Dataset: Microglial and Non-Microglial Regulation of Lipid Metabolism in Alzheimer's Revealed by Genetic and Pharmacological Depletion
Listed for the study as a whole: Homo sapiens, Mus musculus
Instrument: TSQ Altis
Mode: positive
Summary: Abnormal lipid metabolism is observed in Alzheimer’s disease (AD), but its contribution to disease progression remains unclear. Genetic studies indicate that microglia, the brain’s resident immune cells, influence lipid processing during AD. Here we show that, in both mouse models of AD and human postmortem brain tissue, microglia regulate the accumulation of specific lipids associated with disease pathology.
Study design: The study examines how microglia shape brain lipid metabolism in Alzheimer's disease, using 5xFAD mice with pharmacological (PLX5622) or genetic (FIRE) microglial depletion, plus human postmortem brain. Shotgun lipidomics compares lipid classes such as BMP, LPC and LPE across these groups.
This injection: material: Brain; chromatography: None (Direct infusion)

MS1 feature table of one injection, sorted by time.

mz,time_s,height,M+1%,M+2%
901.2,339,3.7e5,-,-
606.4,340,4.2e5,-,-
721.0,340,4.1e5,-,-
618.9,340,3.9e5,-,-
733.0,340,3.9e5,-,-
841.9,340,3.7e5,-,-
607.7,340,3.7e5,-,-
621.6,340,3.6e5,-,-
983.0,341,3.8e5,-,-
997.1,341,3.4e5,-,-
909.0,342,3.6e5,-,-
618.0,343,4.3e5,-,-
971.5,343,4.0e5,-,-
979.4,343,3.7e5,-,-
981.7,343,3.3e5,-,-
660.2,343,4.1e5,-,-
684.2,343,3.6e5,-,-
949.0,344,3.8e5,-,-
622.5,344,3.7e5,-,-
929.9,344,3.5e5,-,-
662.3,344,3.4e5,-,-
668.0,344,3.0e5,-,-
642.6,345,4.1e5,-,-
909.5,345,4.0e5,-,-
883.8,345,3.8e5,-,-
699.7,345,2.9e5,-,-
863.1,346,4.3e5,-,-
972.7,346,4.1e5,-,-
605.6,346,3.7e5,-,-
888.8,346,3.2e5,-,-
868.0,346,3.1e5,-,-
934.7,347,4.0e5,-,-
687.9,347,4.1e5,-,-
987.6,347,4.0e5,91,-
992.9,347,3.9e5,-,-
924.3,348,3.9e5,-,-
964.1,348,3.8e5,-,-
665.7,348,3.7e5,-,-
628.5,349,4.2e5,-,-
996.2,349,4.1e5,-,-
603.9,349,4.0e5,-,-
979.5,349,3.7e5,-,-
987.9,349,3.2e5,-,-
976.9,350,3.9e5,-,-
720.7,351,4.3e5,-,-
966.9,351,4.0e5,-,-
978.9,351,3.2e5,-,-
942.2,352,4.2e5,-,-
828.9,352,4.0e5,-,-
859.1,352,3.9e5,-,-
714.9,352,3.4e5,-,-
918.8,352,4.2e5,-,-
995.8,352,4.1e5,-,-
889.9,352,3.7e5,-,-
678.4,352,3.5e5,-,-
974.0,352,3.4e5,98,-
931.7,353,4.3e5,-,-
620.9,353,4.2e5,-,-
707.2,353,4.2e5,-,-
659.8,353,4.1e5,-,-
672.0,353,3.6e5,-,-
939.0,353,3.6e5,-,-
864.0,353,2.1e5,-,-
989.2,354,4.1e5,-,-
664.6,354,4.1e5,-,-
910.8,354,4.0e5,-,-
629.9,354,3.9e5,-,-
854.1,354,3.8e5,-,-
984.3,354,3.6e5,-,-
717.0,354,3.3e5,-,-
977.2,354,3.3e5,-,-
643.0,355,3.0e5,-,-
995.5,356,4.3e5,-,-
731.9,356,3.6e5,-,-
644.0,356,2.5e5,-,-
713.6,356,4.2e5,-,-
674.4,356,4.2e5,-,-
723.9,356,4.1e5,-,-
983.4,356,4.0e5,-,-
998.5,356,3.9e5,-,-
871.9,356,3.7e5,-,-
684.0,356,3.1e5,-,-
915.6,356,3.0e5,-,-
831.3,357,4.2e5,-,-
858.0,357,4.1e5,-,-
984.9,357,4.0e5,-,-
983.9,357,3.9e5,-,-
717.4,357,3.8e5,-,-
936.1,357,3.3e5,-,-
862.7,358,4.3e5,-,-
673.6,358,4.2e5,-,-
847.9,358,3.4e5,-,-
611.7,359,4.2e5,-,-
656.8,359,3.8e5,-,-
964.9,360,4.1e5,-,-
971.1,360,3.9e5,-,-
927.8,360,4.2e5,-,-
827.1,360,4.2e5,-,-
917.9,360,4.1e5,-,-
644.9,360,4.0e5,-,-
859.1,360,4.0e5,-,-
990.1,360,4.0e5,-,-
893.0,361,4.2e5,-,-
674.9,361,4.0e5,-,-
980.8,361,3.6e5,-,-
986.1,361,2.7e5,-,-
998.8,362,3.5e5,-,-
895.1,363,4.1e5,-,-
920.8,363,3.8e5,-,-
725.8,363,3.4e5,-,-
699.0,363,3.3e5,-,-
619.3,364,4.3e5,-,-
633.8,364,4.3e5,-,-
955.3,364,4.2e5,-,-
720.3,364,4.1e5,-,-
731.9,364,4.0e5,-,-
704.2,364,4.0e5,-,-
949.7,364,4.3e5,-,-
975.9,365,3.6e5,-,-
918.3,365,3.2e5,-,-
868.2,366,4.3e5,-,-
676.0,366,4.3e5,-,-
608.0,366,4.2e5,-,-
718.9,366,4.1e5,-,-
602.9,366,3.5e5,-,-
925.0,367,4.3e5,-,-
981.8,367,3.9e5,-,-
886.9,367,3.9e5,-,-
988.7,367,3.8e5,-,-
994.4,367,3.5e5,-,-
963.3,368,4.1e5,-,-
944.9,368,4.1e5,-,-
998.5,368,3.9e5,-,-
950.7,368,4.2e5,-,-
625.5,368,4.1e5,-,-
960.3,368,4.0e5,-,-
985.1,368,3.7e5,-,-
978.0,368,3.2e5,-,-
625.9,369,4.2e5,-,-
621.8,369,4.2e5,-,-
615.7,369,4.0e5,-,-
643.7,369,3.9e5,-,-
910.8,369,3.7e5,-,-
925.8,369,2.7e5,-,-
635.9,370,4.2e5,-,-
707.9,370,4.1e5,-,-
899.9,370,3.4e5,-,-
696.9,370,3.2e5,-,-
907.0,371,3.9e5,-,-
972.4,371,3.6e5,-,-
660.1,371,3.5e5,-,-
699.0,372,4.3e5,-,-
893.9,372,4.2e5,-,-
894.8,372,4.0e5,-,-
929.8,372,3.8e5,-,-
929.0,372,2.7e5,-,-
887.9,372,4.2e5,-,-
903.0,372,3.9e5,-,-
949.3,372,3.9e5,-,-
933.0,372,3.8e5,-,-
978.9,372,3.7e5,-,-
863.2,372,3.4e5,-,-
997.2,373,4.2e5,-,-
684.2,373,3.6e5,-,-
950.1,374,4.2e5,-,-
691.7,374,3.7e5,-,-
992.1,374,3.6e5,-,-
917.1,375,4.2e5,-,-
860.1,375,4.1e5,-,-
666.1,375,3.6e5,-,-
946.0,376,4.0e5,-,-
979.8,376,3.5e5,-,-
987.9,376,3.4e5,-,-
918.2,376,4.2e5,-,-
883.6,377,4.1e5,-,-
957.7,377,4.1e5,97,-
963.4,377,4.0e5,-,-
874.0,378,4.2e5,-,-
869.1,378,4.0e5,-,-
923.7,378,4.0e5,-,-
970.8,378,3.9e5,92,-
624.1,379,4.2e5,-,-
887.3,379,4.0e5,-,-
727.7,379,4.0e5,-,-
688.3,379,3.9e5,-,-
948.8,380,4.2e5,-,-
712.7,380,4.0e5,-,-
986.9,380,4.0e5,-,-
924.9,380,3.9e5,-,-
959.8,380,3.8e5,-,-
884.0,380,3.3e5,-,-
919.1,380,3.8e5,-,-
944.4,381,4.2e5,-,-
990.3,381,3.9e5,-,-
723.8,382,4.2e5,-,-
929.8,382,4.0e5,-,-
612.7,382,3.7e5,-,-
899.9,382,3.6e5,-,-
998.4,383,4.1e5,-,-
947.2,383,4.1e5,-,-
